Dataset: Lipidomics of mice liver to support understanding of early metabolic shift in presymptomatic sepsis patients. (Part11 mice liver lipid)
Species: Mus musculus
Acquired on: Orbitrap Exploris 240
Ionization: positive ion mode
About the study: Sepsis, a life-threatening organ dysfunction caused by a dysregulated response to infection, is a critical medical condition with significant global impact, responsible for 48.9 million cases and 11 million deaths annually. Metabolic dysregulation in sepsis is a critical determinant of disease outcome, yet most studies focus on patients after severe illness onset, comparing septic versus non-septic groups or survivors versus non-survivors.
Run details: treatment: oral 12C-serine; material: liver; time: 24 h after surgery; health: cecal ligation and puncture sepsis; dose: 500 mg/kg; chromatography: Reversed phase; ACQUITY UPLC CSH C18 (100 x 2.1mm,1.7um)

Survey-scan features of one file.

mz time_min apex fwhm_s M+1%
628.551 13.93 2.3e5 17 -
1173.305 13.93 2.1e5 3 -
1312.195 13.93 2.0e5 3 -
718.535 13.93 1.7e5 5 -
536.166 13.93 1.6e5 7 -
1162.284 13.93 1.6e5 5 -
222.113 13.93 1.4e5 18 -
607.459 13.93 1.4e5 6 -
1329.226 13.94 4.3e5 22 74
715.674 13.94 3.3e5 3 53
740.221 13.94 2.3e5 7 93
299.062 13.94 2.1e5 7 -
432.280 13.94 2.0e5 17 -
716.521 13.94 1.7e5 10 -
522.443 13.96 4.3e5 5 51
1326.227 13.96 4.2e5 9 128
1383.290 13.96 3.0e5 6 94
828.649 13.96 2.1e5 3 -
833.605 13.96 2.0e5 4 -
1096.399 13.97 9.6e5 4 101
564.645 13.97 6.8e5 3 42
1068.365 13.97 5.9e5 3 93
701.409 13.97 5.6e5 20 -
1082.369 13.97 3.8e5 3 82
818.226 13.97 3.0e5 3 63
1296.236 13.97 2.1e5 3 -
1057.278 13.98 9.8e5 3 97
1056.277 13.98 9.2e5 3 -
686.440 13.98 6.1e5 34 -
669.543 13.98 5.3e5 4 40
1293.239 13.98 4.1e5 3 -
569.433 13.98 3.7e5 22 -
1113.339 13.98 3.4e5 3 72
1081.362 13.98 3.1e5 3 -
1388.192 13.98 2.9e5 10 75
1292.239 13.98 2.8e5 3 -
1112.340 13.98 2.2e5 3 -
665.591 13.99 1.9e5 4 -
1444.257 13.99 1.6e5 13 67
418.880 13.99 1.4e5 25 -
860.326 14.00 5.5e5 4 81
1140.733 14.01 3.7e5 3 79
631.527 14.01 2.8e5 5 30
1232.272 14.02 1.2e6 4 121
622.613 14.02 6.6e5 4 46
1130.349 14.02 4.7e5 5 99
644.595 14.02 4.2e5 4 49
1204.239 14.02 4.1e5 4 104
596.598 14.02 3.4e5 4 41
1218.252 14.02 2.5e5 4 96
1067.645 14.02 2.1e5 3 75
626.572 14.02 1.4e5 5 -
1075.288 14.03 7.7e5 5 85
1074.287 14.03 6.6e5 5 -
593.598 14.03 5.9e5 5 44
618.580 14.03 2.0e5 4 49
1103.319 14.03 1.9e5 5 94
615.580 14.03 1.9e5 5 -
1102.317 14.03 1.7e5 11 -
1081.239 14.03 1.5e5 3 71
666.687 14.04 5.4e5 5 44
668.621 14.04 1.4e5 7 -
657.544 14.05 2.0e5 5 45
652.588 14.05 1.9e5 4 -
587.423 14.07 2.0e5 5 42
269.226 14.08 1.3e6 5 23
548.460 14.08 5.0e5 5 40
654.567 14.09 2.5e5 7 40
656.596 14.10 1.4e6 4 51
1172.305 14.10 8.0e5 3 111
707.702 14.10 6.2e5 4 56
616.604 14.10 4.8e5 4 51
672.569 14.10 2.4e5 4 56
670.610 14.10 1.8e5 5 -
1328.226 14.11 5.2e5 13 -
1144.272 14.11 2.9e5 4 110
648.629 14.11 2.8e5 5 45
1207.302 14.11 2.3e5 3 -
1158.282 14.11 2.1e5 4 91
1385.289 14.11 1.8e5 23 84
1209.294 14.11 1.6e5 3 66
1162.284 14.11 1.4e5 3 74
608.598 14.12 7.8e5 4 40
630.580 14.12 7.6e5 4 46
590.587 14.12 2.9e5 4 43
681.687 14.12 2.6e5 4 53
1024.338 14.12 1.4e5 3 -
798.681 14.13 4.8e5 5 48
820.663 14.13 4.6e5 5 58
1382.290 14.13 1.7e5 14 -
1232.272 14.14 9.7e5 3 110
685.538 14.14 7.9e5 4 50
736.642 14.14 6.9e5 4 42
701.511 14.14 5.0e5 4 55
708.613 14.14 4.0e5 5 53
722.630 14.14 3.3e5 4 44
1324.320 14.14 1.3e5 13 -
685.436 14.15 1.0e6 30 -
1205.239 14.15 2.8e5 4 -
888.304 14.15 2.7e5 3 76
1226.303 14.15 2.0e5 8 69
1225.301 14.15 1.5e5 3 -
816.300 14.18 3.7e5 3 70
844.678 14.18 1.5e5 7 -
966.226 14.19 1.3e6 3 86
706.598 14.19 8.4e5 4 46
1068.648 14.19 4.8e5 3 -
711.555 14.19 4.7e5 4 59
734.628 14.19 4.1e5 3 -
762.660 14.19 4.1e5 4 62
1067.645 14.19 3.6e5 4 -
686.203 14.19 2.8e5 7 -
772.565 14.19 2.7e5 8 -
634.614 14.20 5.9e5 5 -
1140.733 14.20 5.9e5 3 71
656.594 14.20 5.7e5 3 46
1315.294 14.20 4.9e5 4 113
1321.378 14.20 4.6e5 3 -
727.528 14.20 4.0e5 4 63
744.592 14.20 3.8e5 4 61
1296.564 14.20 3.4e5 3 -
1295.166 14.20 3.4e5 3 -
610.625 14.20 3.3e5 15 -
749.548 14.20 3.1e5 4 -
765.522 14.20 3.0e5 3 -
721.595 14.20 2.9e5 3 -
537.535 14.20 2.5e5 40 -
707.702 14.20 2.5e5 4 -
724.041 14.20 2.5e5 9 -
1261.323 14.20 2.3e5 3 -
748.645 14.20 2.2e5 4 -
1282.363 14.20 2.1e5 9 62
743.046 14.20 2.0e5 7 -
227.449 14.20 1.8e5 3 -
973.658 14.20 1.6e5 5 -
936.568 14.20 1.6e5 20 -
796.084 14.20 1.4e5 11 -
817.609 14.20 1.4e5 32 -
798.264 14.20 1.4e5 9 -
227.175 14.20 1.4e5 34 -
1336.397 14.21 1.3e6 4 132
1335.392 14.21 7.2e5 5 -
203.086 14.21 6.2e5 4 -
905.668 14.21 4.2e5 5 71
739.886 14.21 2.5e5 4 -
895.640 14.21 1.8e5 5 -
476.306 14.21 1.8e5 20 -
297.082 14.21 1.7e5 35 -
700.427 14.21 1.4e5 23 -
992.736 14.21 1.4e5 10 -
696.650 14.21 1.4e5 22 -
327.201 14.21 1.4e5 9 -
684.203 14.22 3.9e5 68 66
899.653 14.22 2.7e5 5 65
565.354 14.22 1.7e5 22 -
520.333 14.22 1.3e5 56 -
236.168 14.22 1.3e5 14 -
1281.364 14.23 1.8e5 8 -
922.659 14.23 1.7e5 5 -
554.176 14.23 1.7e5 10 -
782.573 14.23 1.6e5 7 -
922.771 14.23 1.5e5 9 -
1232.040 14.24 5.9e5 3 57
681.498 14.24 5.8e5 3 42
269.226 14.24 2.2e5 6 -
753.059 14.24 1.9e5 7 -
733.547 14.24 1.5e5 7 -
761.462 14.24 1.4e5 5 -
735.497 14.24 1.4e5 4 -
840.124 14.24 1.4e5 16 -
687.515 14.25 1.0e6 3 41
670.635 14.25 6.7e5 3 51
341.305 14.25 5.2e5 3 -
597.545 14.25 5.1e5 3 38
313.274 14.25 4.3e5 4 -
749.485 14.25 3.1e5 4 57
755.502 14.25 2.9e5 3 -
817.472 14.25 2.5e5 3 43
639.660 14.25 2.0e5 33 -
1242.080 14.26 4.1e5 3 87
750.408 14.26 3.5e5 4 52
677.486 14.26 3.3e5 4 61
908.551 14.26 1.3e5 37 -
804.489 14.27 2.9e5 28 -
682.635 14.27 2.3e5 4 40
626.235 14.27 1.8e5 45 39
1382.290 14.27 1.8e5 15 -
951.805 14.27 1.8e5 9 -
640.588 14.29 1.4e6 5 44
1056.275 14.29 8.3e5 4 90
661.517 14.29 7.8e5 3 35
1112.341 14.29 1.6e5 3 94
708.650 14.29 1.6e5 3 -
671.559 14.30 1.2e6 5 54
666.603 14.30 1.1e6 5 52
1170.417 14.30 8.7e5 4 106
721.596 14.30 6.8e5 4 42
687.535 14.30 5.0e5 3 56
1155.381 14.30 3.8e5 4 112
1143.383 14.30 3.6e5 3 77
1142.382 14.30 2.9e5 4 -
716.641 14.30 2.2e5 7 69
694.635 14.30 1.7e5 4 -
772.624 14.32 1.4e6 4 59
765.522 14.32 1.4e6 4 51
786.640 14.32 1.0e6 4 51
1132.294 14.32 6.5e5 3 53
1130.293 14.32 5.3e5 3 98
950.802 14.32 2.4e5 11 -
1187.360 14.32 2.1e5 3 115
759.226 14.32 1.5e5 21 -
785.620 14.32 1.5e5 3 -
1186.357 14.32 1.4e5 3 -
282.905 14.32 1.4e5 31 -
727.567 14.33 8.5e5 5 59
774.357 14.33 6.5e5 4 35
758.383 14.33 1.9e5 3 -
701.527 14.34 1.7e5 7 -
716.523 14.34 1.3e5 11 -
870.695 14.35 3.1e5 5 66
784.667 14.35 1.8e5 9 53
1318.232 14.36 1.2e6 3 86
772.274 14.36 4.4e5 4 61
749.749 14.36 3.4e5 3 42
738.597 14.36 2.9e5 4 -
735.733 14.36 2.7e5 4 64
902.745 14.36 2.5e5 7 -
732.580 14.36 2.5e5 3 44
806.588 14.36 1.9e5 4 -
923.674 14.36 1.8e5 8 -
1297.261 14.36 1.7e5 3 -
868.555 14.36 1.7e5 3 -
984.726 14.36 1.4e5 13 86
499.314 14.36 1.3e5 16 -
1292.216 14.37 7.1e5 3 118
693.688 14.37 6.2e5 5 54
706.683 14.37 4.4e5 4 -
692.664 14.37 2.4e5 3 -
907.700 14.37 1.5e5 9 73
834.679 14.38 9.2e5 4 58
829.716 14.38 4.3e5 9 50
680.667 14.38 2.3e5 3 -
667.670 14.38 1.8e5 3 -
1271.255 14.38 1.7e5 7 48
893.245 14.38 1.5e5 3 -
660.569 14.39 1.2e6 4 45
812.697 14.39 9.4e5 4 51
681.689 14.39 6.3e5 4 47
692.620 14.39 3.1e5 4 32
697.574 14.39 2.1e5 5 -
774.562 14.39 1.6e5 11 -
934.345 14.41 4.5e5 4 89
687.533 14.41 1.5e5 3 -
1206.293 14.42 2.3e5 9 117
1264.355 14.42 1.6e5 9 61
667.608 14.42 1.4e5 3 -
1266.262 14.43 3.9e5 18 -
1269.260 14.43 3.8e5 14 67
712.580 14.43 3.5e5 5 43
906.259 14.43 2.2e5 4 83
590.551 14.43 1.7e5 42 52
1410.415 14.44 8.3e5 4 121
288.922 14.44 7.5e5 93 -
1056.276 14.44 5.4e5 5 104
1390.312 14.44 5.0e5 4 98
1370.164 14.44 2.8e5 3 -
1395.398 14.44 2.6e5 4 -
933.717 14.44 2.1e5 7 59
224.956 14.44 1.5e5 53 -
1386.288 14.44 1.3e5 15 -
1070.328 14.45 1.4e6 4 104
1396.409 14.45 9.2e5 4 126
1409.409 14.45 3.9e5 5 -
1389.312 14.45 3.6e5 4 -
928.761 14.45 2.7e5 5 80
1370.603 14.45 2.4e5 3 -
1370.207 14.45 2.1e5 3 -
1369.165 14.45 2.0e5 3 -
949.688 14.45 1.9e5 7 41
272.944 14.45 1.4e5 80 -
220.935 14.46 2.5e5 59 -
569.434 14.47 3.7e5 16 34
760.224 14.47 1.6e5 16 -
592.676 14.53 7.3e5 4 49
661.538 14.54 2.1e5 6 50
591.496 14.54 1.3e5 16 -
650.645 14.55 1.3e6 5 46
906.260 14.55 1.0e6 4 86
563.422 14.55 4.3e5 5 43
656.582 14.55 4.2e5 5 44
723.733 14.55 3.9e5 3 43
712.644 14.55 2.8e5 5 39
962.322 14.55 2.0e5 3 -
547.448 14.55 1.7e5 3 48
964.321 14.55 1.4e5 3 -
213.164 14.56 9.3e5 4 12
672.626 14.56 8.3e5 5 56
201.164 14.56 5.9e5 3 -
1267.262 14.56 5.0e5 15 103
1071.907 14.56 3.2e5 4 72
227.180 14.56 2.3e5 3 -
1322.323 14.56 2.2e5 11 126
523.451 14.56 1.6e5 5 -
418.880 14.56 1.4e5 22 -
475.415 14.56 1.3e5 34 -
682.598 14.57 8.6e5 4 44
624.629 14.57 5.0e5 5 48
687.553 14.57 4.8e5 4 47
891.319 14.57 2.3e5 3 46
890.319 14.57 2.1e5 4 -
703.529 14.57 1.7e5 3 -
697.718 14.57 1.4e5 5 -
1244.436 14.58 1.2e6 3 111
738.660 14.58 4.7e5 4 46
764.676 14.58 4.3e5 4 57
646.611 14.58 3.6e5 4 44
1230.403 14.58 2.8e5 4 109
736.643 14.58 2.3e5 3 33
1229.401 14.58 2.2e5 4 -
708.614 14.59 8.7e5 4 48
713.569 14.59 3.6e5 5 64
1216.398 14.59 2.5e5 3 116
576.535 14.59 2.4e5 42 -
729.542 14.59 2.0e5 5 -
750.661 14.59 1.5e5 5 -
268.219 14.59 1.4e5 7 -
730.536 14.59 1.4e5 26 -
734.629 14.60 2.4e5 6 48
1206.303 14.62 4.4e5 5 89
1204.313 14.62 2.6e5 4 109
550.475 14.62 2.0e5 3 45
1262.366 14.62 1.9e5 5 102
662.645 14.62 1.9e5 5 49
684.626 14.62 1.8e5 3 -
739.585 14.62 1.4e5 4 -
709.718 14.65 8.7e5 4 50
618.619 14.65 7.2e5 5 39
674.585 14.65 3.4e5 4 46
695.703 14.65 1.5e5 3 -
878.744 14.66 1.5e5 6 61
1498.465 14.67 8.9e5 4 122
1470.427 14.67 5.1e5 4 124
1484.434 14.67 5.1e5 4 101
1483.428 14.67 2.8e5 4 -
278.893 14.67 2.6e5 80 -
1463.331 14.67 2.0e5 3 142
1444.165 14.67 1.6e5 3 -
1469.420 14.67 1.4e5 4 -
1417.278 14.68 1.4e5 18 112
1144.347 14.74 6.7e5 3 106
925.689 14.74 2.0e5 9 -
1008.363 14.75 3.8e5 3 69
904.759 14.75 3.7e5 9 71
909.716 14.75 3.6e5 7 58
960.822 14.75 1.7e5 7 71
732.542 14.75 1.4e5 6 72
607.566 14.76 1.0e6 4 39
684.650 14.76 9.4e5 3 50
670.635 14.76 8.7e5 4 48
715.546 14.76 4.1e5 4 53
698.666 14.76 4.1e5 4 59
341.305 14.76 3.9e5 4 20
930.775 14.76 3.6e5 7 65
935.731 14.76 3.4e5 5 58
705.517 14.76 2.2e5 4 41
625.577 14.76 2.1e5 3 51
951.704 14.76 1.7e5 9 90
986.838 14.76 1.7e5 5 46
846.292 14.77 1.9e5 5 72
1369.382 14.77 1.6e5 4 -
783.532 14.77 1.5e5 3 -
926.691 14.77 1.5e5 12 57
668.619 14.77 1.4e5 6 47
1318.455 14.84 5.5e5 3 120
802.389 14.84 3.5e5 4 53
1304.421 14.84 2.6e5 3 105
1303.419 14.84 2.0e5 3 -
908.790 14.84 1.9e5 16 68
1290.415 14.84 1.8e5 3 100
1322.326 14.84 1.6e5 6 -
1325.323 14.84 1.5e5 5 -
786.414 14.84 1.4e5 3 -
913.746 14.85 1.4e5 19 50
1458.232 14.86 1.9e5 11 137
980.278 14.88 5.0e5 4 95
684.614 14.88 2.8e5 17 53
1278.333 14.88 1.8e5 4 113
689.569 14.88 1.5e5 16 -
688.600 14.89 7.2e5 4 50
709.719 14.89 3.9e5 4 41
812.674 14.90 1.5e5 6 62
833.606 14.90 1.5e5 5 -
735.537 14.91 1.4e5 5 -
753.545 14.92 4.2e5 9 52
786.701 14.92 4.0e5 6 58
745.548 14.92 1.6e5 4 -
743.633 14.92 1.4e5 4 -
732.617 14.93 7.9e5 8 57
800.716 14.93 4.9e5 6 57
746.659 14.93 4.6e5 5 -
